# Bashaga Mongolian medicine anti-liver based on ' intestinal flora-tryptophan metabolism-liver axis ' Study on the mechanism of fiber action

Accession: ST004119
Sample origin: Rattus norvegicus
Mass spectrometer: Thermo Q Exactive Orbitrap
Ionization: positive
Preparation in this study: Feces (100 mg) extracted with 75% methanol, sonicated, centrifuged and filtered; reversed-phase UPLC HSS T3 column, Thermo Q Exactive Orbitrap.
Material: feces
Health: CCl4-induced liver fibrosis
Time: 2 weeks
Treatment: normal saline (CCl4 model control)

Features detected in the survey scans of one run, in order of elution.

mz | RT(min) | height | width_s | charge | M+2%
120.0259 | 10.08 | 1.5e6 | 68 | - | -
303.2320 | 10.08 | 6.9e5 | 9 | - | -
282.9105 | 10.08 | 4.5e5 | 29 | - | -
433.3682 | 10.08 | 3.3e5 | 21 | - | -
447.2679 | 10.08 | 2.8e5 | 17 | - | -
572.3951 | 10.08 | 2.4e5 | 11 | - | -
125.9645 | 10.08 | 2.1e5 | 17 | - | -
166.9833 | 10.08 | 1.6e5 | 12 | - | -
416.3649 | 10.11 | 1.4e6 | 13 | 1 | -
115.9645 | 10.11 | 7.9e5 | 51 | - | -
415.3211 | 10.11 | 7.3e5 | 6 | - | -
213.9831 | 10.11 | 2.3e5 | 29 | - | -
120.0153 | 10.11 | 2.2e5 | 11 | - | -
101.5093 | 10.11 | 1.8e5 | 19 | - | -
123.0794 | 10.15 | 1.7e6 | 11 | - | -
309.2426 | 10.15 | 1.7e6 | 8 | - | -
158.9863 | 10.15 | 1.6e6 | 44 | - | -
378.3348 | 10.15 | 6.2e5 | 8 | - | -
122.0716 | 10.15 | 5.1e5 | 11 | - | -
101.0715 | 10.15 | 5.0e5 | 36 | - | -
112.0509 | 10.15 | 4.7e5 | 19 | - | -
469.3294 | 10.15 | 4.5e5 | 11 | - | -
130.5219 | 10.15 | 4.0e5 | 19 | - | -
354.9321 | 10.15 | 4.0e5 | 26 | - | -
117.9599 | 10.15 | 3.6e5 | 43 | - | -
100.0145 | 10.15 | 2.7e5 | 19 | - | -
379.3373 | 10.15 | 2.7e5 | 15 | - | -
160.9838 | 10.15 | 2.4e5 | 30 | - | -
157.9887 | 10.15 | 2.1e5 | 25 | - | -
224.9881 | 10.15 | 1.8e5 | 13 | - | -
267.9783 | 10.15 | 1.6e5 | 17 | - | -
443.1837 | 10.15 | 1.4e5 | 29 | - | -
217.1954 | 10.18 | 1.9e6 | 6 | - | -
112.5201 | 10.18 | 1.6e6 | 55 | - | -
145.0497 | 10.18 | 1.6e6 | 6 | - | -
127.0393 | 10.18 | 1.6e6 | 6 | - | -
100.5105 | 10.18 | 1.2e6 | 59 | - | -
331.2845 | 10.18 | 1.0e6 | 13 | - | -
121.0236 | 10.18 | 8.0e5 | 64 | - | -
365.3207 | 10.18 | 7.6e5 | 13 | - | -
